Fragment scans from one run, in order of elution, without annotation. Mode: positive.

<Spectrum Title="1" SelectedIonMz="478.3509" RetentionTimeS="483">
<mz_array>88.113 478.357 88.077</mz_array>
<intensity_array>1000 533 155</intensity_array>
</Spectrum>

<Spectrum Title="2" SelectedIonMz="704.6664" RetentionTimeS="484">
<mz_array>704.664 59.064 184.074 628.599 262.257 646.620 185.075 605.611</mz_array>
<intensity_array>1000 105 37 24 11 10 8 6</intensity_array>
</Spectrum>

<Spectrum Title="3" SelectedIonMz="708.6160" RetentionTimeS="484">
<mz_array>603.599 88.113 100.113 88.077 663.463 607.397 663.444 691.465 609.603 573.596 278.288 609.578 591.583 551.322 495.263 667.247 593.551 591.604 184.072 89.116 621.590 621.611</mz_array>
<intensity_array>1000 935 651 600 553 503 490 469 322 296 183 169 165 159 153 142 134 117 112 104 103 103</intensity_array>
</Spectrum>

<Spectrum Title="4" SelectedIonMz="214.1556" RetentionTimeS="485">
<mz_array>197.132 214.159 172.988 155.084 113.034 112.967 127.043 172.143 113.947 127.095 85.036 173.011</mz_array>
<intensity_array>1000 641 407 356 279 239 148 129 123 111 91 86</intensity_array>
</Spectrum>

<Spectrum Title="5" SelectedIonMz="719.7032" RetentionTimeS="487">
<mz_array>602.593 620.596 719.708 262.253 659.478 584.549 584.578 572.589 628.612 184.072 369.354 369.342 646.600 280.267 319.188 321.208</mz_array>
<intensity_array>1000 441 354 163 135 95 89 67 66 45 43 40 38 38 33 30</intensity_array>
</Spectrum>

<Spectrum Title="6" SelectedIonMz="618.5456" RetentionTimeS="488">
<mz_array>88.077 336.332</mz_array>
<intensity_array>1000 101</intensity_array>
</Spectrum>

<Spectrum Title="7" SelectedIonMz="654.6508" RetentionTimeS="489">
<mz_array>591.583 184.075 609.576 264.271 59.064 100.110 353.293 262.251</mz_array>
<intensity_array>1000 919 542 446 358 329 103 89</intensity_array>
</Spectrum>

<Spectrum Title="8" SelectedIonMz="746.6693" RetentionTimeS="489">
<mz_array>629.606 184.073 746.658 647.608 628.607 262.250 282.283 605.547 100.112 611.596 264.261 263.254 605.564 409.382 729.533</mz_array>
<intensity_array>1000 702 603 362 202 164 154 151 128 127 73 52 48 39 35</intensity_array>
</Spectrum>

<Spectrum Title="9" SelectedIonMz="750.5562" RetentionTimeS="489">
<mz_array>750.559 88.113 418.310 551.320 184.073 577.538 361.276</mz_array>
<intensity_array>1000 96 49 42 40 29 23</intensity_array>
</Spectrum>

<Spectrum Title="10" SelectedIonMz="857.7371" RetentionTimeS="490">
<mz_array>184.074 758.574 762.507 837.681 838.676 774.540 816.694 792.537 797.570 792.570 840.578 837.649 778.619 815.709 617.590 799.604 822.596 799.655 339.285 839.592 798.498 774.518</mz_array>
<intensity_array>1000 843 439 351 289 265 225 204 178 171 169 132 132 130 94 93 90 85 84 82 67 66</intensity_array>
</Spectrum>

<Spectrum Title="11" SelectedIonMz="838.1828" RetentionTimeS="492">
<mz_array>778.607 654.616 779.615 838.178 655.623</mz_array>
<intensity_array>1000 675 218 169 87</intensity_array>
</Spectrum>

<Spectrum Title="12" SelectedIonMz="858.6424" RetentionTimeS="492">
<mz_array>858.648 184.071 385.277 793.555 474.371 775.548 759.563 800.613 800.658 763.502 841.732 837.669 759.615 800.628 799.517 376.398 354.282 759.592</mz_array>
<intensity_array>1000 328 223 203 175 131 109 105 89 89 58 58 55 42 42 29 19 14</intensity_array>
</Spectrum>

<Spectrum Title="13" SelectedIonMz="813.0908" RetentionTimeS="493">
<mz_array>184.073 794.684 632.634 788.635 264.267 810.610 614.614 632.600 278.281 794.721 787.664 786.597 778.629 502.288 809.581 124.999 809.668</mz_array>
<intensity_array>1000 994 693 322 265 254 221 160 149 144 143 107 107 86 72 57 36</intensity_array>
</Spectrum>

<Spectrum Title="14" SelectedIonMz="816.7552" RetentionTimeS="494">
<mz_array>184.074 185.077 798.696 814.094 125.001 758.569</mz_array>
<intensity_array>1000 364 174 66 56 34</intensity_array>
</Spectrum>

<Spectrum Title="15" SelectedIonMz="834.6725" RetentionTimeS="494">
<mz_array>834.661 361.274 474.372 693.617 805.138 632.634 184.074 614.621 832.004 651.530 776.650 518.862 484.295 775.516</mz_array>
<intensity_array>1000 123 103 78 25 25 20 20 10 8 7 6 6 5</intensity_array>
</Spectrum>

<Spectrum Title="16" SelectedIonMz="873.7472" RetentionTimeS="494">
<mz_array>815.699 184.073 873.755</mz_array>
<intensity_array>1000 172 137</intensity_array>
</Spectrum>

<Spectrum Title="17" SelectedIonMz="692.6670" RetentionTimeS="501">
<mz_array>692.658 593.606 369.353 59.064 262.249 577.514 674.617 347.286 100.114 674.644 298.276 675.639 634.634 307.186 674.669 123.114 191.180 309.326 280.265 454.442 675.577 675.602</mz_array>
<intensity_array>1000 128 64 63 46 38 37 35 32 29 27 25 24 17 16 14 13 11 11 10 8 8</intensity_array>
</Spectrum>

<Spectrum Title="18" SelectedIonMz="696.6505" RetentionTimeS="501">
<mz_array>696.650 581.543 100.112 579.536 369.351 633.605 59.063 623.619 605.601</mz_array>
<intensity_array>1000 584 243 67 41 25 22 18 18</intensity_array>
</Spectrum>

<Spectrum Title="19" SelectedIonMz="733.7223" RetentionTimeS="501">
<mz_array>616.601 634.611 262.250 733.732 598.589 184.074 337.263 716.510 337.278 250.253</mz_array>
<intensity_array>1000 353 214 157 125 115 46 38 35 33</intensity_array>
</Spectrum>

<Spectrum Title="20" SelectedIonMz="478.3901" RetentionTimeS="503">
<mz_array>88.113 478.386 88.077 395.200 395.158</mz_array>
<intensity_array>1000 654 171 57 33</intensity_array>
</Spectrum>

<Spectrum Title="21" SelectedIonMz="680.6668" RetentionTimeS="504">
<mz_array>680.665 59.063 381.299 663.453 383.316 604.603 603.533 463.378 607.388 551.328 491.406 662.647 519.443 581.605 547.473 495.266 409.330 264.269 575.510 435.349 100.114 437.360</mz_array>
<intensity_array>1000 147 116 112 49 46 40 36 30 24 23 23 23 21 18 18 16 13 11 11 10 7</intensity_array>
</Spectrum>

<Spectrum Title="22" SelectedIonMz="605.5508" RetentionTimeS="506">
<mz_array>605.542 264.268 265.272 236.237 587.597 237.241 575.595 250.253 279.118 282.281 254.249 251.255 255.249 335.178 283.276 252.268 224.233 271.205 253.267 369.394 361.100 341.358</mz_array>
<intensity_array>1000 794 684 576 520 443 144 110 108 102 96 89 84 76 66 64 54 45 42 42 40 34</intensity_array>
</Spectrum>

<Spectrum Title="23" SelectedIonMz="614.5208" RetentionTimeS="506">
<mz_array>614.517 100.113 579.538 281.014 252.977 579.389 563.338 597.396 265.274 597.463 579.368 267.005 264.267 369.357 83.089 313.274 295.029 563.369 191.096 341.310</mz_array>
<intensity_array>1000 274 98 88 53 52 52 39 39 29 29 26 26 23 22 21 20 19 16 15</intensity_array>
</Spectrum>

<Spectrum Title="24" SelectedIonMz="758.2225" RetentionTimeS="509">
<mz_array>758.221 281.051 503.107 429.089 341.019 355.071 415.036 221.084 147.065 207.032 326.966 295.106 266.999 475.005</mz_array>
<intensity_array>1000 180 138 96 85 60 55 37 20 16 14 11 8 6</intensity_array>
</Spectrum>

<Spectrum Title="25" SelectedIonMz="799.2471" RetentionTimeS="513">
<mz_array>799.238 184.075 59.062 782.567</mz_array>
<intensity_array>1000 880 660 330</intensity_array>
</Spectrum>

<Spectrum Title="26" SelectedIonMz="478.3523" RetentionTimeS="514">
<mz_array>88.113 88.077 478.355</mz_array>
<intensity_array>1000 209 196</intensity_array>
</Spectrum>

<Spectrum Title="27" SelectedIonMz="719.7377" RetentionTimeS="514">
<mz_array>719.748 632.631 88.114 659.625 282.287 620.597 618.626 656.623 283.279 631.472 620.617 614.633 684.591 313.281 185.078 631.460 266.276 370.353 340.290 339.287 614.591 602.634</mz_array>
<intensity_array>1000 932 466 151 132 117 107 100 99 98 98 97 92 69 64 59 51 45 43 43 39 38</intensity_array>
</Spectrum>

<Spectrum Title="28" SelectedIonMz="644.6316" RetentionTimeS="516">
<mz_array>644.628 264.268 278.282 626.618 459.279 296.290 626.635 614.623 252.271 133.085 342.306 627.427 266.285</mz_array>
<intensity_array>1000 185 108 55 48 28 25 19 18 14 11 10 9</intensity_array>
</Spectrum>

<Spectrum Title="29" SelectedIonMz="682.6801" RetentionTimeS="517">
<mz_array>619.619 682.684 637.633 264.269 265.274 665.462 601.605 59.063 283.283 282.273 665.600 618.601</mz_array>
<intensity_array>1000 507 295 229 174 136 76 60 55 42 32 31</intensity_array>
</Spectrum>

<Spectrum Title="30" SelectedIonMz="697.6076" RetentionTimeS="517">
<mz_array>697.603 370.354 59.063 369.352 582.545 680.562 311.220 294.216 293.209 312.221 580.554 620.627 135.113 136.121 312.235 619.615 582.565 125.136 264.272</mz_array>
<intensity_array>1000 197 182 149 66 45 41 33 32 17 17 17 13 9 8 7 7 7 6</intensity_array>
</Spectrum>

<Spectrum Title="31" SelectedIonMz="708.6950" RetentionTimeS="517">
<mz_array>708.689 663.453 645.635 551.335 663.641 59.062 593.534 387.359 691.469 691.584 667.221 645.652 88.111 495.258 615.613 690.601 673.597 645.617 631.553 264.265 548.480 434.348</mz_array>
<intensity_array>1000 364 195 158 144 115 82 77 74 74 65 64 59 56 56 44 44 43 42 41 39 35</intensity_array>
</Spectrum>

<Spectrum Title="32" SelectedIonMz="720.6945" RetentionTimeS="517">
<mz_array>720.693 579.532 619.614 59.064 369.350 703.569 184.073 369.365 685.686 661.508 621.627 88.112 605.534 601.611 644.621 618.619 317.217 310.314 184.079 335.223 100.113 422.384</mz_array>
<intensity_array>1000 222 134 78 68 29 28 25 25 21 20 17 15 13 12 12 11 10 10 10 9 9</intensity_array>
</Spectrum>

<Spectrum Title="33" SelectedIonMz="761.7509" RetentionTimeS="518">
<mz_array>644.632 662.642 184.073 761.747 264.268 626.622 185.074 278.283 744.557</mz_array>
<intensity_array>1000 303 271 238 119 80 48 45 36</intensity_array>
</Spectrum>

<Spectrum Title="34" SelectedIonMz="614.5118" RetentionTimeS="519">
<mz_array>614.516 100.112 579.377 563.348 597.414 489.038 429.240 579.506 266.998 83.088 549.324 281.007 281.023 551.295 341.309 549.308</mz_array>
<intensity_array>1000 270 52 52 45 41 41 36 20 19 17 17 12 12 9 9</intensity_array>
</Spectrum>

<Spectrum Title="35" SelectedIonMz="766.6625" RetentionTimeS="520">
<mz_array>766.668 88.113 308.294 361.273 184.072 577.522 581.539 493.391 684.620 88.077 749.519 282.281 689.514 387.284 708.361 706.574 310.311 625.482 102.131 764.195 59.061 748.615</mz_array>
<intensity_array>1000 138 114 65 39 30 23 21 18 17 17 14 13 13 11 9 9 8 8 7 7 7</intensity_array>
</Spectrum>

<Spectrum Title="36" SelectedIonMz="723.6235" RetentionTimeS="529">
<mz_array>632.631 650.644 74.099 706.498 264.269 614.619 663.464 282.281 608.572 706.520 59.065 370.354</mz_array>
<intensity_array>1000 305 205 176 161 132 74 61 61 52 50 35</intensity_array>
</Spectrum>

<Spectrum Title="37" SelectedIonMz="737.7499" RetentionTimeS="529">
<mz_array>737.748 632.633 88.113 650.642 264.268 614.623 638.649 620.631 282.279</mz_array>
<intensity_array>1000 734 334 275 154 58 57 26 24</intensity_array>
</Spectrum>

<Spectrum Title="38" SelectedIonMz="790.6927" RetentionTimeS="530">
<mz_array>790.684 100.114 184.074 605.551 605.576 672.637 185.077 730.586 83.087 788.149 772.529 186.081 773.657 672.601 55.059 605.521</mz_array>
<intensity_array>1000 130 56 39 23 22 19 13 13 10 8 7 6 6 5 5</intensity_array>
</Spectrum>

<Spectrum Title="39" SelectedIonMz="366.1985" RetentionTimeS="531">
<mz_array>279.091 88.112 223.117 366.201 324.197 201.053</mz_array>
<intensity_array>1000 440 208 104 84 44</intensity_array>
</Spectrum>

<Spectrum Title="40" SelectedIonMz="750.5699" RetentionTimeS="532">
<mz_array>633.637 651.646 632.633 264.268 709.382 615.629 650.646 265.271</mz_array>
<intensity_array>1000 313 251 178 103 95 89 87</intensity_array>
</Spectrum>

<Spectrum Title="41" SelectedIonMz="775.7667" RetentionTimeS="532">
<mz_array>658.647 676.659 775.765 715.449 264.268 674.636 640.644 184.074 59.064 292.303 445.199 576.496 690.605 757.580</mz_array>
<intensity_array>1000 360 252 164 129 90 84 79 63 55 41 40 32 31</intensity_array>
</Spectrum>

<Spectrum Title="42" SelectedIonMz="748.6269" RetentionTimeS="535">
<mz_array>649.469 432.345 184.072 648.455 369.345 385.281 731.601 648.474 730.567 647.435 640.572 713.626 689.508 650.512 364.263 629.524 607.550 100.112 369.362 649.654 282.282 543.347</mz_array>
<intensity_array>1000 634 573 486 234 151 108 101 86 81 74 64 63 61 61 60 59 48 46 41 40 37</intensity_array>
</Spectrum>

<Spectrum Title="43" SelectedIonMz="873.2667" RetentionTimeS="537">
<mz_array>873.267 184.072 786.601 59.062 870.503 786.563</mz_array>
<intensity_array>1000 76 55 48 13 9</intensity_array>
</Spectrum>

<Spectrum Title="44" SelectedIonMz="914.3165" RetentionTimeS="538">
<mz_array>914.321 879.749 100.113 878.745 794.621 184.073 597.495</mz_array>
<intensity_array>1000 260 120 29 27 20 8</intensity_array>
</Spectrum>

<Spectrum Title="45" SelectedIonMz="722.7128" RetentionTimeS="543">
<mz_array>722.712 575.504 59.063 449.362 623.654 425.363 646.647 607.564 423.346 704.694 622.643 451.375 605.640 463.380 589.515 561.487 369.354 579.531 477.394 263.237 521.449 549.487</mz_array>
<intensity_array>1000 106 102 99 87 86 34 29 24 18 17 17 17 16 12 11 11 11 10 8 8 7</intensity_array>
</Spectrum>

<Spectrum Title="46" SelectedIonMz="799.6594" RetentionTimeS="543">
<mz_array>799.663 184.074 391.283 598.487 392.289 763.626 739.477 782.643 781.576 340.282 739.585 739.402 503.386 764.668 575.497 425.389 504.392 339.291 185.071 576.505 739.521 737.423</mz_array>
<intensity_array>1000 164 23 17 17 16 15 14 13 11 11 10 10 9 8 8 8 7 7 7 6 6</intensity_array>
</Spectrum>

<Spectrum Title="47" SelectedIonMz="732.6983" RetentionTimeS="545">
<mz_array>732.697 88.113 184.072 370.356 697.589 371.359 369.354 646.643 674.635 367.341 547.327 463.389 715.536 645.598 672.616 281.193 435.377 185.073 411.364 715.508 714.543</mz_array>
<intensity_array>1000 185 153 98 68 47 40 29 20 20 15 15 14 11 11 9 9 9 8 8 7</intensity_array>
</Spectrum>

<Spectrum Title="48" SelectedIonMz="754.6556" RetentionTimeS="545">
<mz_array>88.113 523.470 551.500 88.077 719.600 667.671 649.652 696.644 495.443 467.405 672.614 655.674 481.377 577.520 455.348 654.674 613.544 184.068 469.269 571.519 369.351 363.290</mz_array>
<intensity_array>1000 486 414 302 162 138 95 91 83 65 65 63 61 58 56 52 45 41 41 41 39 39</intensity_array>
</Spectrum>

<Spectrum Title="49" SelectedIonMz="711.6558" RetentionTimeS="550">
<mz_array>578.524 438.367 412.350 437.362 411.346 343.225 577.520 524.473 550.488 440.382 466.399 325.216 439.377 369.353 465.390 370.358 496.448 494.432 523.471 522.463 606.564</mz_array>
<intensity_array>1000 862 636 536 479 398 181 121 116 107 98 97 84 77 71 63 62 60 57 44 44</intensity_array>
</Spectrum>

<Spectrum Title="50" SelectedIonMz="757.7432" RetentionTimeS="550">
<mz_array>757.743 100.113 697.590 83.087 337.243 338.245</mz_array>
<intensity_array>1000 615 56 47 21 19</intensity_array>
</Spectrum>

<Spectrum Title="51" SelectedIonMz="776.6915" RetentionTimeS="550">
<mz_array>776.684 640.632 577.518 675.672 184.074 640.611 88.113 503.362 88.074 658.637 716.565 551.484 549.477 100.112 552.489 640.681 503.370 360.360 503.408 360.345 758.558 742.520</mz_array>
<intensity_array>1000 525 346 294 212 168 133 130 112 79 75 73 73 71 66 63 63 58 56 53 51 51</intensity_array>
</Spectrum>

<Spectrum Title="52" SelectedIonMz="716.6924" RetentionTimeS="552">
<mz_array>716.690 59.064</mz_array>
<intensity_array>1000 257</intensity_array>
</Spectrum>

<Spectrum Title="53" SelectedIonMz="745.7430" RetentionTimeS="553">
<mz_array>88.077 88.113 184.075 70.067</mz_array>
<intensity_array>1000 575 44 33</intensity_array>
</Spectrum>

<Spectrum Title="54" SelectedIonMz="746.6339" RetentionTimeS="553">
<mz_array>88.077 88.113 523.475 686.634 680.609 184.072 501.387 89.117 605.549 473.366 89.081 680.632 338.263 327.282 161.138 89.072</mz_array>
<intensity_array>1000 909 718 474 361 302 209 118 92 81 79 71 52 51 47 35</intensity_array>
</Spectrum>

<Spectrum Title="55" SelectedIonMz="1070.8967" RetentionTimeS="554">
<mz_array>680.622 413.266 663.454</mz_array>
<intensity_array>1000 949 44</intensity_array>
</Spectrum>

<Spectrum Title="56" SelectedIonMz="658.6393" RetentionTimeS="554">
<mz_array>640.626 658.647 369.352 360.352</mz_array>
<intensity_array>1000 860 125 116</intensity_array>
</Spectrum>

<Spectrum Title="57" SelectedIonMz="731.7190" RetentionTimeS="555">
<mz_array>731.724 184.074 713.712 74.099 696.600 671.587 264.267 695.592 614.610 236.242 671.462 88.113 714.582</mz_array>
<intensity_array>1000 586 173 171 122 96 83 73 69 57 48 35 25</intensity_array>
</Spectrum>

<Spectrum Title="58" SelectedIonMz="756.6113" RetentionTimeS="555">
<mz_array>696.585 337.244 184.073 100.112 397.292 715.437 365.143 369.356 633.561</mz_array>
<intensity_array>1000 694 321 138 133 49 39 35 34</intensity_array>
</Spectrum>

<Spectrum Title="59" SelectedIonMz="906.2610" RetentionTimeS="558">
<mz_array>906.258 429.088 355.070 341.018 281.051 221.085 503.105 295.103 889.236 415.034 651.135 266.999 207.032 400.988 903.373 369.125 147.064 489.058</mz_array>
<intensity_array>1000 168 122 52 42 34 21 17 14 14 12 11 11 10 9 8 7 5</intensity_array>
</Spectrum>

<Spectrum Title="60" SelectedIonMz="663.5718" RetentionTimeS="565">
<mz_array>663.564 369.352 295.226 607.391 495.270 277.216 551.336 179.141 294.208 175.147 161.132 551.309 607.419 439.207 257.227 135.117 147.117 189.163</mz_array>
<intensity_array>1000 913 251 213 149 129 97 51 42 40 39 38 36 33 32 31 30 28</intensity_array>
</Spectrum>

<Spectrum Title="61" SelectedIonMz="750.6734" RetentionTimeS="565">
<mz_array>750.663 549.488 88.113 477.394 479.412 451.375 453.391 493.429 521.455 563.505 505.423 561.484 449.363 491.413 603.532 651.684 577.522 577.511 463.381 591.531 589.531 733.638</mz_array>
<intensity_array>1000 261 91 78 42 40 34 32 30 21 21 20 18 17 16 16 14 13 12 11 11 10</intensity_array>
</Spectrum>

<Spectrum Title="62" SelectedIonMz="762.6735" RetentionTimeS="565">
<mz_array>184.073 495.440 577.522 489.394 463.377 549.486 100.113 369.352 603.541 465.396 551.499 491.417 575.508 545.458 517.418 680.626 185.077 521.459 461.369 186.076 744.733 607.398</mz_array>
<intensity_array>1000 657 653 629 405 342 331 322 258 190 185 182 182 178 144 131 130 117 111 98 92 89</intensity_array>
</Spectrum>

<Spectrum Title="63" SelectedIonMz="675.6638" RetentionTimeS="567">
<mz_array>640.629 360.352 675.664</mz_array>
<intensity_array>1000 177 136</intensity_array>
</Spectrum>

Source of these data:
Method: reversed-phase LC-MS, positive mode, QTOF
Run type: pooled QC
Project: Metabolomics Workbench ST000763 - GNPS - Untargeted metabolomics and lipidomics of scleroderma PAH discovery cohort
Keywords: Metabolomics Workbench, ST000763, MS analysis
